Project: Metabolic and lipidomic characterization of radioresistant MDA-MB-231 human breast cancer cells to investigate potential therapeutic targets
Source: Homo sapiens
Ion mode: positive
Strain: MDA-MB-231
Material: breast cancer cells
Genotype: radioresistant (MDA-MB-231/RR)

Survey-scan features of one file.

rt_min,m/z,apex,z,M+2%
0.24,896.8,2.6e4,-,-
0.24,822.4,2.6e4,-,-
0.24,797.7,2.6e4,-,-
0.24,775.5,2.3e4,-,-
0.24,895.8,2.2e4,-,-
0.24,808.7,2.2e4,-,-
0.24,1055.7,1.9e4,1,-
0.24,798.8,3.4e4,-,-
0.24,792.3,2.1e4,-,-
0.24,598.9,2.0e4,-,-
0.24,734.5,2.8e4,-,-
0.24,986.1,2.5e4,-,-
0.24,809.4,2.3e4,-,-
0.24,614.6,2.2e4,-,-
0.24,719.7,2.1e4,-,-
0.24,814.8,3.6e4,-,-
0.24,814.9,3.2e4,-,-
0.24,563.3,2.9e4,-,-
0.24,685.2,2.9e4,-,-
0.24,625.0,2.8e4,-,-
0.24,777.1,2.4e4,1,-
0.24,795.2,2.3e4,-,-
0.24,508.6,2.2e4,-,-
0.24,532.4,2.2e4,-,-
0.24,615.4,2.2e4,-,-
0.24,832.0,2.5e4,-,-
0.24,627.0,2.5e4,-,-
0.24,1036.8,2.4e4,-,-
0.24,810.5,2.1e4,-,-
0.24,734.8,2.1e4,1,-
0.24,1034.4,2.0e4,-,-
0.25,799.2,3.0e4,-,-
0.25,626.7,2.9e4,-,-
0.25,816.3,2.9e4,-,-
0.25,584.5,2.2e4,-,-
0.25,826.3,2.0e4,-,-
0.25,776.6,2.5e4,-,-
0.25,833.2,2.4e4,-,-
0.25,775.8,2.4e4,-,-
0.25,522.5,2.1e4,-,-
0.25,805.8,2.0e4,1,-
0.25,752.6,2.0e4,-,-
0.25,742.3,1.9e4,-,-
0.25,1009.1,3.6e4,-,-
0.25,611.3,3.3e4,-,-
0.25,815.4,2.8e4,-,-
0.25,833.1,2.7e4,-,-
0.25,704.0,2.1e4,-,-
0.25,984.5,2.1e4,-,-
0.25,617.0,2.0e4,-,-
0.25,643.3,2.0e4,-,-
0.25,764.4,1.8e4,-,-
0.25,1037.1,3.2e4,-,-
0.25,585.8,3.0e4,-,-
0.25,835.1,2.5e4,-,-
0.25,1015.2,2.3e4,-,-
0.25,772.7,2.1e4,-,-
0.25,796.1,2.2e4,-,-
0.26,576.6,3.3e4,-,-
0.26,895.9,3.2e4,-,-
0.26,834.9,2.7e4,-,-
0.26,776.3,2.4e4,-,-
0.26,1026.1,2.1e4,1,-
0.26,639.1,2.8e4,-,-
0.26,590.9,2.6e4,-,-
0.26,746.6,2.6e4,1,-
0.26,797.9,2.3e4,-,-
0.26,1042.2,2.0e4,-,-
0.26,720.6,2.9e4,-,-
0.26,762.6,2.8e4,-,-
0.26,732.9,2.4e4,-,-
0.26,532.1,3.7e4,-,-
0.26,1033.2,2.2e4,-,-
0.26,533.2,2.1e4,-,-
0.26,522.8,2.1e4,-,-
0.26,792.5,2.1e4,-,-
0.26,758.6,4.0e4,1,-
0.26,587.0,2.0e4,-,-
0.26,752.4,2.0e4,-,-
0.26,642.9,2.0e4,-,-
0.26,718.3,1.9e4,-,-
0.26,910.1,1.9e4,-,-
0.26,794.2,1.9e4,-,-
0.27,762.4,2.9e4,-,-
0.27,746.5,2.9e4,1,-
0.27,793.4,2.0e4,-,-
0.27,829.1,1.9e4,-,-
0.27,1043.1,1.9e4,-,-
0.27,836.5,1.8e4,-,-
0.27,812.4,2.3e4,-,-
0.27,1044.1,2.1e4,-,-
0.27,825.6,2.0e4,-,-
0.27,684.1,3.5e4,-,-
0.27,782.6,3.1e4,-,-
0.27,639.4,2.4e4,-,-
0.27,808.5,2.4e4,-,-
0.27,598.5,2.0e4,-,-
0.27,791.3,1.9e4,-,-
0.27,845.4,1.9e4,-,-
0.27,799.8,3.9e4,-,-
